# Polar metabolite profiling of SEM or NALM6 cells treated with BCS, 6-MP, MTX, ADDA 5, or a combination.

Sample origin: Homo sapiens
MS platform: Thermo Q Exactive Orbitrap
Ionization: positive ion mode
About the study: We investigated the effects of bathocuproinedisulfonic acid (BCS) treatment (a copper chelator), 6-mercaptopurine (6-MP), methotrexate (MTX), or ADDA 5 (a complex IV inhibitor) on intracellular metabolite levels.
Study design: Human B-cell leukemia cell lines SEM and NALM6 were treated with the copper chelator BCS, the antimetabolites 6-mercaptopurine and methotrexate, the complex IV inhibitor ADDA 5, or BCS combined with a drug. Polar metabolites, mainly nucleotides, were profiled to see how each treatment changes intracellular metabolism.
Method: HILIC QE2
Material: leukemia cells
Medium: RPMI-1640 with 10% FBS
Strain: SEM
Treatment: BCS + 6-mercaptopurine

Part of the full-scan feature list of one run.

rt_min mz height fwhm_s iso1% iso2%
10.42 428.083 8.0e5 16 - -
10.42 338.119 6.0e5 13 - -
10.42 215.066 5.4e5 18 - -
10.42 425.053 5.3e5 15 - -
10.42 446.093 5.2e5 12 - -
10.42 532.115 4.5e5 10 - -
10.42 235.092 4.3e5 22 - -
10.42 155.045 3.6e5 16 - -
10.42 173.056 3.3e5 19 - -
10.42 410.073 3.1e5 19 - -
10.42 110.024 2.6e5 15 - -
10.42 348.070 2.6e5 26 - -
10.42 430.108 2.6e5 18 - -
10.42 272.076 2.4e5 29 - -
10.42 352.106 2.1e5 25 - -
10.42 215.055 2.0e5 15 - -
10.42 376.098 2.0e5 19 - -
10.42 414.060 2.0e5 23 - -
10.42 197.006 1.9e5 9 - -
10.42 444.043 1.7e5 10 - -
10.42 232.101 1.7e5 6 - -
10.42 452.122 1.7e5 13 - -
10.42 95.013 1.3e5 34 - -
10.42 354.039 1.2e5 40 - -
10.44 384.077 1.4e6 10 - -
10.44 213.048 1.3e6 13 - -
10.44 266.087 9.7e5 46 - -
10.44 363.054 7.0e5 23 - -
10.44 433.039 4.6e5 16 - -
10.44 349.087 4.5e5 22 - -
10.44 305.050 4.4e5 23 - -
10.44 126.019 4.3e5 18 - -
10.44 186.062 4.2e5 16 - -
10.44 451.050 3.3e5 15 - -
10.44 757.087 3.1e5 10 - -
10.44 144.029 2.7e5 28 - -
10.44 338.341 2.1e5 32 - -
10.44 351.043 1.8e5 9 - -
10.44 148.056 1.7e5 12 - -
10.44 356.082 1.6e5 15 - -
10.44 167.045 1.5e5 7 - -
10.44 401.060 1.4e5 7 - -
10.44 155.034 1.3e5 13 - -
10.44 136.039 1.2e5 27 - -
10.47 206.066 1.3e6 22 - -
10.47 329.061 7.7e5 13 - -
10.47 290.087 6.4e5 21 - -
10.47 234.061 5.5e5 22 - -
10.47 137.046 5.5e5 13 - -
10.47 239.139 3.8e5 318 - -
10.47 235.056 3.4e5 25 - -
10.47 268.045 3.0e5 12 - -
10.47 333.064 2.8e5 25 - -
10.47 364.087 2.2e5 41 - -
10.47 466.118 1.9e5 24 - -
10.47 262.056 1.9e5 25 - -
10.47 415.028 1.9e5 16 - -
10.47 261.060 1.6e5 28 - -
10.47 304.048 1.4e5 10 - -
10.49 164.055 1.3e6 15 - -
10.49 146.045 9.4e5 22 - -
10.49 349.054 4.1e5 12 - -
10.49 354.102 3.8e5 41 - -
10.49 162.040 3.1e5 28 - -
10.49 245.065 2.9e5 35 - -
10.49 396.113 2.4e5 37 - -
10.49 491.089 2.4e5 25 - -
10.49 263.076 2.3e5 29 - -
10.49 290.050 2.2e5 32 - -
10.49 111.008 1.9e5 19 - -
10.49 125.023 1.5e5 19 - -
10.49 289.103 1.4e5 7 - -
10.51 244.045 1.3e6 15 - -
10.51 273.071 5.5e5 18 - -
10.51 335.097 4.2e5 37 - -
10.51 140.034 4.1e5 29 - -
10.51 141.041 4.1e5 13 - -
10.51 169.013 3.9e5 15 - -
10.51 113.023 3.8e5 25 - -
10.51 391.067 3.1e5 27 - -
10.51 277.066 3.0e5 19 - -
10.51 307.077 2.5e5 26 - -
10.51 531.157 2.4e5 25 - -
10.51 284.097 2.0e5 19 - -
10.51 192.087 1.7e5 13 - -
10.51 197.045 1.5e5 34 - -
10.51 393.113 1.4e5 37 - -
10.51 460.203 1.2e5 9 - -
10.51 385.037 1.2e5 15 - -
10.54 158.045 1.1e6 18 - -
10.54 186.040 7.1e5 16 - -
10.54 141.018 5.1e5 25 - -
10.54 367.097 2.9e5 60 - -
10.54 394.108 2.5e5 9 - -
10.54 262.103 2.4e5 25 - -
10.54 560.136 2.4e5 28 - -
10.54 381.113 2.2e5 35 - -
10.54 182.045 2.2e5 21 - -
10.54 449.090 2.2e5 21 - -
10.54 444.078 2.1e5 13 - -
10.54 441.036 1.6e5 6 - -
10.56 221.077 9.2e5 41 - -
10.56 449.034 2.5e5 6 - -
10.56 210.040 2.2e5 13 - -
10.56 426.068 1.7e5 10 - -
10.59 142.026 3.0e5 18 - -
10.59 571.125 2.9e5 15 - -
10.59 246.985 2.6e5 24 - -
10.59 171.040 2.0e5 19 - -
10.59 399.250 1.2e5 285 - -
10.61 355.097 1.9e5 13 - -
10.61 420.113 1.4e5 38 - -
10.64 285.071 1.5e6 6 - -
10.64 286.055 1.4e6 6 - -
10.64 204.087 1.4e6 6 - -
10.64 172.060 1.4e6 6 - -
10.64 310.112 1.4e6 7 - -
10.64 217.082 1.3e6 6 - -
10.64 306.082 1.3e6 6 - -
10.64 338.119 1.3e6 6 - -
10.64 387.103 1.3e6 10 - -
10.64 368.082 1.2e6 26 - -
10.64 104.107 1.2e6 6 - -
10.64 305.097 1.2e6 6 - -
10.64 320.108 1.2e6 6 - -
10.64 258.061 1.2e6 6 - -
10.64 153.066 1.2e6 9 - -
10.64 300.069 1.1e6 6 - -
10.64 433.108 1.1e6 9 - -
10.64 203.066 1.1e6 6 - -
10.64 333.044 1.1e6 7 - -
10.64 423.124 1.1e6 6 - -
10.64 223.092 1.1e6 6 - -
10.64 202.071 1.1e6 6 - -
10.64 101.071 1.1e6 6 - -
10.64 383.092 1.0e6 7 - -
10.64 138.055 1.0e6 6 - -
10.64 280.102 9.9e5 6 - -
10.64 160.060 9.8e5 22 - -
10.64 358.097 9.4e5 6 - -
10.64 245.077 8.5e5 6 - -
10.64 287.087 8.5e5 7 - -
10.64 141.066 8.4e5 6 - -
10.64 233.077 8.0e5 6 - -
10.64 185.056 7.7e5 6 - -
10.64 452.103 7.4e5 6 - -
10.64 470.113 7.3e5 6 - -
10.64 323.108 7.1e5 7 - -
10.64 344.058 7.0e5 6 - -
10.64 111.055 6.7e5 6 - -
10.64 362.108 6.4e5 12 - -
10.64 292.102 6.3e5 7 - -
10.64 245.113 6.3e5 10 - -
10.64 406.058 6.1e5 10 - -
10.64 258.109 5.8e5 6 - -
10.64 125.071 5.7e5 6 - -
10.64 137.071 5.7e5 7 - -
10.64 426.124 5.7e5 6 - -
10.64 268.102 5.5e5 6 - -
10.64 154.050 5.4e5 6 - -
10.64 170.045 5.4e5 7 - -
10.64 362.069 5.4e5 21 - -
10.64 155.081 5.2e5 9 - -
10.64 123.055 4.9e5 7 - -
10.64 274.103 4.9e5 10 - -
10.64 434.092 4.9e5 10 - -
10.64 200.056 4.9e5 6 - -
10.64 218.066 4.7e5 29 - -
10.64 212.055 4.6e5 6 - -
10.64 380.118 4.6e5 10 - -
10.64 124.039 4.5e5 6 - -
10.64 142.050 4.1e5 26 - -
10.64 248.124 4.1e5 19 - -
10.64 246.061 4.0e5 34 - -
10.64 377.118 4.0e5 6 - -
10.64 307.066 3.7e5 6 - -
10.64 227.066 3.6e5 7 - -
10.64 270.061 3.6e5 6 - -
10.64 127.050 3.6e5 9 - -
10.64 424.108 3.6e5 6 - -
10.64 188.055 3.5e5 28 - -
10.64 240.050 3.4e5 21 - -
10.64 114.055 3.4e5 6 - -
10.64 167.045 3.3e5 6 - -
10.64 406.097 3.2e5 38 - -
10.64 431.093 3.1e5 22 - -
10.64 353.118 3.1e5 15 - -
10.64 312.092 3.0e5 22 - -
10.64 467.114 3.0e5 9 - -
10.64 378.102 3.0e5 44 - -
10.64 347.108 3.0e5 32 - -
10.64 416.081 2.9e5 28 - -
10.64 181.061 2.9e5 38 - -
10.64 388.087 2.9e5 6 - -
10.64 335.108 2.7e5 38 - -
10.64 243.050 2.6e5 9 - -
10.64 361.087 2.6e5 28 - -
10.64 387.064 2.6e5 22 - -
10.64 301.066 2.5e5 35 - -
10.64 320.097 2.4e5 37 - -
